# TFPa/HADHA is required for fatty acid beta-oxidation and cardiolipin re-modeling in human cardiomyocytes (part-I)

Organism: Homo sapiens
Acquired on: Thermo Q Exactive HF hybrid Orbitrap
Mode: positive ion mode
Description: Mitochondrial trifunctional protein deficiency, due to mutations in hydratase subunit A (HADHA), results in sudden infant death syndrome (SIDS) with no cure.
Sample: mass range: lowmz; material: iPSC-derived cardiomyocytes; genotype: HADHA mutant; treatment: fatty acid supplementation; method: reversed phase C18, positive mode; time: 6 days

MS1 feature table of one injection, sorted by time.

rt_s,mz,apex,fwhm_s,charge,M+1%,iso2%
454,196.159,1.7e5,18,-,-,-
454,369.352,2.2e5,6,-,-,-
454,429.240,1.9e5,12,1,24,-
455,130.153,2.3e5,7,-,-,-
455,214.148,1.7e5,10,-,-,-
455,619.506,1.6e5,5,-,-,-
455,214.105,3.7e5,54,-,-,-
457,196.865,1.7e5,7,-,-,-
457,149.030,1.7e5,9,-,-,-
457,691.418,2.6e5,12,1,63,-
459,130.161,4.8e5,5,-,-,-
459,342.168,1.8e5,9,-,-,-
459,580.296,1.8e5,6,-,-,-
460,198.862,1.6e5,7,-,-,-
462,214.070,2.9e5,3,-,-,-
463,524.459,1.5e6,5,1,47,10
463,214.102,9.8e5,26,-,-,-
463,214.099,8.7e5,6,-,-,-
463,213.232,1.9e5,2,-,-,-
463,214.952,1.8e5,5,-,-,-
464,187.126,1.5e5,2,-,-,-
464,226.217,1.8e5,17,-,-,-
464,214.145,1.7e5,7,-,-,-
465,621.629,8.8e5,4,1,56,14
465,692.619,4.7e5,4,1,31,-
465,697.575,4.3e5,4,1,41,-
465,643.611,2.1e5,5,1,29,-
465,708.734,3.6e5,4,1,51,-
465,145.101,2.5e5,5,-,-,-
465,214.109,2.3e5,7,-,-,-
465,214.065,1.5e5,5,-,-,-
465,415.211,1.7e5,7,-,-,-
466,156.113,1.1e6,10,-,-,-
466,573.464,3.3e5,4,1,53,-
466,189.164,2.1e5,4,-,-,-
467,130.161,4.8e5,5,-,-,-
468,550.474,1.5e6,5,1,44,-
468,130.153,1.7e5,3,-,-,-
468,750.558,2.2e5,10,-,-,-
468,213.233,1.6e5,4,-,-,-
469,149.016,1.8e5,5,-,-,-
469,164.921,2.4e5,62,-,-,-
470,636.629,2.2e5,4,1,52,-
470,658.611,2.6e5,4,1,39,-
471,214.070,1.8e5,10,-,-,-
471,480.395,1.5e5,6,-,-,-
471,130.153,1.8e5,19,-,-,-
472,142.996,1.5e5,5,-,-,-
472,214.032,2.0e5,15,-,-,-
473,214.102,9.4e5,20,-,-,-
473,214.145,1.6e5,4,-,-,-
473,547.506,2.9e5,5,1,38,-
473,130.166,1.9e5,7,-,-,-
473,213.228,1.7e5,3,-,-,-
474,130.161,3.5e5,2,-,-,-
474,149.016,1.5e5,2,-,-,-
475,196.180,1.7e5,3,-,-,-
475,342.168,2.2e5,3,-,-,-
476,750.557,2.0e5,3,-,-,-
476,190.050,1.6e5,3,-,-,-
476,214.953,1.8e5,5,-,-,-
476,196.159,1.6e5,6,-,-,-
477,217.967,1.6e5,1,-,-,-
477,580.296,2.2e5,17,-,-,-
477,605.548,1.9e5,4,-,-,-
480,414.269,1.2e6,78,1,15,-
480,317.115,8.2e5,78,-,-,-
480,814.671,5.0e5,3,1,65,-
480,819.626,4.6e5,3,1,44,-
480,647.558,3.5e5,5,-,-,-
480,338.342,3.2e5,5,-,-,-
480,429.240,3.1e5,38,-,-,-
480,537.395,3.1e5,9,1,20,-
480,198.177,2.8e5,12,-,-,-
480,419.315,2.5e5,9,-,-,-
480,663.453,2.4e5,3,-,-,-
480,642.603,2.0e5,1,-,-,-
480,190.050,2.0e5,2,-,-,-
480,450.358,1.9e5,2,-,-,-
480,437.345,1.6e5,4,-,-,-
480,750.557,2.0e5,2,-,-,-
480,186.055,1.9e5,3,-,-,-
480,146.063,1.5e5,11,-,-,-
481,648.562,1.6e5,4,-,-,-
482,213.232,2.1e5,5,-,-,-
482,214.070,2.1e5,8,-,-,-
483,135.084,5.2e5,67,1,8,-
483,303.147,3.2e5,76,-,-,-
483,214.148,1.6e5,13,-,-,-
483,196.159,1.5e5,5,-,-,-
483,217.970,1.5e5,11,-,-,-
484,214.109,2.1e5,21,-,-,-
484,210.312,1.6e5,8,-,-,-
485,130.162,4.7e5,2,-,-,-
485,210.084,1.6e5,7,-,-,-
485,279.174,2.4e5,12,-,-,-
486,698.642,2.6e5,4,1,55,-
486,214.952,1.7e5,4,-,-,-
487,156.113,1.3e6,36,-,-,-
487,676.660,2.4e5,4,1,52,-
487,608.634,1.9e5,4,1,61,-
487,214.080,1.3e6,29,-,-,-
487,198.177,2.4e5,3,-,-,-
487,214.146,1.8e5,10,-,-,-
488,196.159,1.5e5,9,-,-,-
488,132.138,7.3e5,23,-,-,-
488,737.750,4.3e5,4,1,63,-
488,415.212,1.6e5,6,-,-,-
489,950.778,1.9e5,4,1,80,-
489,632.634,1.1e6,4,1,39,-
489,751.765,3.1e5,4,1,43,-
490,214.071,2.1e5,12,-,-,-
491,634.649,3.6e5,6,1,47,-
491,130.153,2.0e5,2,-,-,-
491,656.631,1.7e5,2,-,-,-
493,213.229,1.6e5,5,-,-,-
493,214.955,1.5e5,5,-,-,-
493,225.209,7.3e5,68,-,-,-
493,135.084,5.4e5,20,-,-,-
494,130.153,2.0e5,3,-,-,-
494,196.865,1.8e5,7,-,-,-
494,342.168,2.1e5,7,-,-,-
494,415.273,1.7e5,3,-,-,-
494,210.084,1.6e5,5,-,-,-
494,579.293,7.1e5,57,1,39,-
494,691.418,3.6e5,17,-,-,-
494,750.558,2.3e5,4,1,52,-
495,227.206,2.4e5,57,-,-,-
496,226.951,4.4e5,95,-,-,-
496,213.191,2.7e5,29,-,-,-
497,130.153,2.2e5,2,-,-,-
498,158.096,1.5e5,3,-,-,-
499,130.164,3.3e5,14,-,-,-
499,213.232,1.9e5,5,-,-,-
499,214.954,2.0e5,5,-,-,-
500,206.894,2.3e5,32,-,-,-
500,214.070,2.1e5,6,-,-,-
502,214.032,1.7e5,20,-,-,-
503,130.164,3.2e5,10,-,-,-
503,130.166,2.1e5,2,-,-,-
503,196.180,1.6e5,4,-,-,-
504,553.493,5.5e5,5,1,23,-
504,198.177,2.5e5,8,-,-,-
505,314.779,1.6e5,9,-,-,-
506,279.173,2.7e5,23,-,-,-
506,552.490,1.0e6,6,-,-,-
506,817.611,4.9e5,4,1,52,11
506,256.821,2.4e5,72,-,-,-
506,419.315,2.2e5,11,-,-,-
506,271.233,1.9e5,4,-,-,-
507,210.084,1.8e5,3,-,-,-
507,812.655,6.0e5,4,1,65,20
507,239.225,2.3e5,46,-,-,-
507,323.196,7.4e5,67,-,-,-
507,198.862,1.6e5,9,-,-,-
508,214.069,2.0e5,4,-,-,-
508,130.153,2.1e5,3,-,-,-
509,208.891,1.8e5,9,-,-,-
509,214.080,8.0e5,4,-,-,-
510,216.923,5.5e5,92,-,-,-
510,130.165,2.2e5,6,-,-,-
510,149.030,1.7e5,6,-,-,-
510,214.145,1.6e5,15,-,-,-
511,214.953,1.8e5,4,-,-,-
511,210.314,1.5e5,8,-,-,-
512,226.217,2.1e5,4,-,-,-
512,214.070,2.3e5,7,-,-,-
512,218.920,2.4e5,34,-,-,-
512,575.537,2.2e5,4,-,-,-
513,848.728,3.3e5,4,1,49,-
514,214.109,2.0e5,5,-,-,-
514,130.162,3.7e5,5,-,-,-
514,214.074,3.2e5,4,-,-,-
516,750.558,2.0e5,3,-,-,-
517,254.824,2.0e5,21,-,-,-
517,277.910,1.6e5,15,-,-,-
517,142.004,2.1e5,29,-,-,-
517,214.031,1.7e5,5,-,-,-
518,214.099,8.6e5,18,-,-,-
518,129.102,6.2e5,38,-,-,-
519,130.153,2.1e5,5,-,-,-
521,214.145,1.6e5,4,-,-,-
522,371.315,1.5e5,6,-,-,-
524,213.232,1.7e5,5,-,-,-
524,210.058,2.1e5,37,-,-,-
525,214.109,1.8e5,4,-,-,-
525,135.084,5.1e5,20,-,-,-
526,214.102,9.9e5,28,-,-,-
526,214.147,1.6e5,14,-,-,-
526,301.195,1.9e5,4,-,-,-
526,214.115,1.7e5,5,-,-,-
527,135.084,5.1e5,5,-,-,-
528,437.346,2.0e5,6,-,-,-
528,156.113,1.2e6,13,1,11,-
528,450.358,2.1e5,9,-,-,-
528,339.236,1.8e5,4,-,-,-
528,612.592,1.7e5,4,1,31,-
529,214.080,1.1e6,23,-,-,-
529,279.145,3.1e5,35,-,-,-
529,864.699,2.1e5,4,-,-,-
529,190.050,1.9e5,2,-,-,-
529,213.232,1.6e5,4,-,-,-
530,887.688,1.5e6,3,1,65,25
530,130.161,5.2e5,6,-,-,-
530,966.826,4.0e5,4,1,62,11
530,952.811,3.7e5,4,1,63,-
530,903.662,2.9e5,3,1,60,21
530,938.796,2.0e5,4,1,55,-
531,156.113,1.4e6,3,-,-,-
531,573.488,1.3e6,6,1,35,-
531,909.744,7.4e5,5,1,87,-
531,197.081,4.7e5,4,-,-,-
531,419.315,2.6e5,38,-,-,-
531,865.704,2.5e5,5,1,53,-
531,220.679,1.9e5,5,-,-,-
531,623.503,1.6e5,3,-,-,-
531,237.171,1.5e5,11,-,-,-
532,214.105,3.6e5,27,-,-,-
532,980.755,1.7e5,3,1,70,-
532,366.285,1.7e5,6,-,-,-
533,121.028,3.5e5,55,-,-,-
533,415.212,1.5e5,12,-,-,-
533,214.102,9.0e5,15,-,-,-
533,170.117,1.6e5,4,-,-,-
533,217.970,1.5e5,15,-,-,-
534,331.248,2.1e5,5,-,-,-
535,156.113,1.4e6,16,-,-,-
535,214.034,3.6e5,4,-,-,-
535,760.585,2.9e5,3,-,-,-
536,132.138,7.7e5,56,-,-,-
536,214.100,6.9e5,15,-,-,-
536,214.954,2.0e5,6,-,-,-
536,213.229,1.9e5,2,-,-,-
536,142.996,1.8e5,3,-,-,-
537,135.084,5.6e5,20,-,-,-
537,214.071,2.2e5,18,-,-,-
537,214.148,2.0e5,11,-,-,-
538,236.168,1.1e6,37,-,-,-
538,187.058,6.0e5,246,-,-,-
538,393.290,4.8e5,20,-,-,-
539,381.283,9.8e5,110,-,-,-
539,338.233,7.6e5,137,-,-,-
539,625.519,7.4e5,4,1,51,-
539,493.408,5.6e5,66,1,21,-
539,464.373,4.9e5,91,-,-,-
539,532.439,4.6e5,17,1,43,-
539,130.162,4.4e5,3,-,-,-
539,279.177,3.5e5,110,-,-,-
539,350.254,3.4e5,6,-,-,-
539,371.240,3.3e5,50,-,-,-
539,663.454,3.0e5,19,-,-,-
539,338.342,2.8e5,19,-,-,-
539,450.358,2.6e5,18,1,14,-
539,371.315,2.0e5,16,-,-,-
539,210.084,1.9e5,4,-,-,-
539,228.196,1.5e5,7,-,-,-
539,187.062,9.1e5,250,-,-,-
539,158.096,1.5e5,2,-,-,-
540,196.159,1.6e5,17,-,-,-
541,130.153,2.2e5,9,-,-,-
541,167.034,6.4e5,33,-,-,-
541,750.558,2.3e5,5,-,-,-
543,146.063,1.7e5,10,-,-,-
543,124.087,3.2e5,9,-,-,-
543,227.206,2.1e5,13,-,-,-
543,269.226,1.7e5,4,-,-,-
544,130.161,4.5e5,4,-,-,-
544,626.608,2.3e5,5,-,-,-
544,429.240,1.6e5,10,-,-,-
544,216.923,4.0e5,13,-,-,-
544,579.293,2.8e5,10,1,40,-
544,691.418,1.7e5,9,-,-,-
545,226.951,2.9e5,14,-,-,-
545,164.921,1.6e5,4,-,-,-
545,190.050,1.6e5,8,-,-,-
545,218.920,1.6e5,10,-,-,-
546,537.395,1.7e5,8,-,-,-
546,214.070,3.0e5,6,-,-,-
546,214.112,1.9e5,4,-,-,-
546,130.153,1.8e5,2,-,-,-
547,239.225,1.8e5,11,-,-,-
547,850.707,2.8e5,5,1,68,-
547,192.074,1.6e5,11,-,-,-
548,213.232,1.8e5,3,-,-,-
548,214.953,1.7e5,2,-,-,-
549,214.109,2.4e5,22,-,-,-
549,149.030,1.8e5,4,-,-,-
549,196.145,1.5e5,3,-,-,-
549,797.786,3.5e5,6,1,51,-
549,130.153,2.0e5,2,-,-,-
550,214.032,4.3e5,2,-,-,-
550,217.968,1.8e5,12,-,-,-
551,214.102,9.8e5,10,-,-,-
551,214.148,2.0e5,10,-,-,-
551,226.217,1.8e5,8,-,-,-
551,156.113,1.3e6,10,-,-,-
551,124.087,3.6e5,65,-,-,-
551,279.173,3.2e5,26,-,-,-
551,198.177,2.1e5,4,-,-,-
552,757.613,1.8e6,5,1,61,20
552,573.488,4.0e5,4,-,-,-
552,575.503,2.0e5,3,-,-,-
552,799.797,1.7e5,3,-,-,-
552,214.074,5.0e5,10,-,-,-
552,844.717,2.4e5,5,-,-,-
552,480.396,2.2e5,7,-,-,-
553,600.507,1.8e6,6,-,-,-
553,603.525,3.9e5,6,-,-,-
553,760.585,2.3e5,3,-,-,-
553,574.491,1.6e5,4,-,-,-
553,331.248,1.6e5,5,-,-,-
553,122.081,1.5e5,3,-,-,-
554,135.084,5.8e5,18,-,-,-
555,602.522,1.5e6,7,-,-,-
556,627.535,2.7e5,6,1,53,-
556,921.744,2.0e5,5,-,-,-
556,797.786,2.0e5,4,-,-,-
556,816.708,1.9e5,7,-,-,-
556,467.316,1.7e5,3,-,-,-
556,952.803,5.7e5,5,1,31,-
556,210.084,2.2e5,5,-,-,-
557,197.081,9.2e5,4,1,6,-
557,936.780,5.4e5,5,1,58,29
557,922.761,2.7e5,4,1,64,-
557,220.175,2.1e5,4,-,-,-
557,908.743,1.2e6,5,1,56,18
557,907.728,1.0e6,5,-,-,-
557,964.812,1.0e6,5,1,75,33
557,901.646,2.5e5,4,-,-,-
558,842.723,2.2e5,5,1,77,-
558,825.817,2.1e5,7,1,60,-
558,625.519,1.8e5,3,-,-,-
559,640.623,2.3e5,7,-,-,-
559,130.152,2.4e5,2,-,-,-
560,130.161,5.4e5,11,-,-,-
560,214.952,2.3e5,4,-,-,-
560,214.070,2.1e5,5,-,-,-
560,213.233,2.1e5,5,-,-,-
560,210.314,1.5e5,11,-,-,-
560,198.177,2.5e5,6,-,-,-
560,214.147,1.6e5,6,-,-,-
561,218.920,1.6e5,7,-,-,-
562,437.346,1.5e5,10,-,-,-
562,766.691,2.4e5,5,1,49,-
562,450.358,2.2e5,8,-,-,-
562,432.238,1.6e5,4,-,-,-
563,214.099,1.0e6,7,-,-,-
564,129.102,6.3e5,27,-,-,-
564,832.696,5.5e5,5,1,68,30
564,797.663,2.1e5,4,1,50,-
564,214.102,9.2e5,12,-,-,-
564,131.156,1.9e5,8,-,-,-
564,214.069,1.9e5,5,-,-,-
565,792.707,3.6e5,5,1,60,30
565,210.084,3.1e5,3,-,-,-
565,415.272,1.5e5,2,-,-,-
566,214.031,2.8e5,3,-,-,-
566,149.017,2.1e5,9,-,-,-
567,149.031,2.6e5,3,-,-,-
567,429.240,2.4e5,7,-,-,-
567,580.296,1.9e5,2,-,-,-
567,190.050,1.8e5,9,-,-,-
567,256.820,1.8e5,8,-,-,-
567,797.785,3.1e5,5,1,68,-
567,691.418,2.4e5,10,1,26,-
567,149.030,2.2e5,10,-,-,-
567,868.738,1.9e5,14,-,-,-
567,206.894,1.8e5,9,-,-,-
568,214.070,2.1e5,4,-,-,-
568,217.967,1.5e5,8,-,-,-
568,214.105,4.0e5,34,-,-,-
568,142.996,1.5e5,6,-,-,-
569,149.017,1.9e5,5,-,-,-
569,537.395,1.7e5,10,-,-,-
570,198.177,2.5e5,8,-,-,-
570,214.080,9.6e5,20,-,-,-
571,214.034,1.7e5,3,-,-,-
572,339.236,1.8e5,7,-,-,-
572,156.113,1.3e6,20,-,-,-
572,894.755,3.9e5,11,1,71,-
572,603.528,2.2e5,4,-,-,-
572,279.136,1.6e5,4,-,-,-
573,601.519,1.6e6,5,1,45,-
573,135.084,5.4e5,21,-,-,-
573,920.771,4.9e5,7,1,77,-
573,130.153,2.5e5,9,-,-,-
573,383.331,1.7e5,3,-,-,-
574,130.161,5.2e5,10,-,-,-
574,465.377,1.7e5,2,-,-,-
575,818.723,3.9e5,13,1,73,-
575,368.270,2.4e5,20,-,-,-
575,369.352,2.3e5,3,-,-,-
576,214.071,2.0e5,7,-,-,-
576,214.033,2.0e5,12,-,-,-
576,301.194,1.9e5,4,-,-,-
577,409.383,7.8e5,5,1,37,-
577,226.951,3.7e5,44,-,-,-
577,713.620,1.8e5,3,-,-,-
577,132.138,9.7e5,65,-,-,-
577,654.639,3.0e5,6,-,-,-
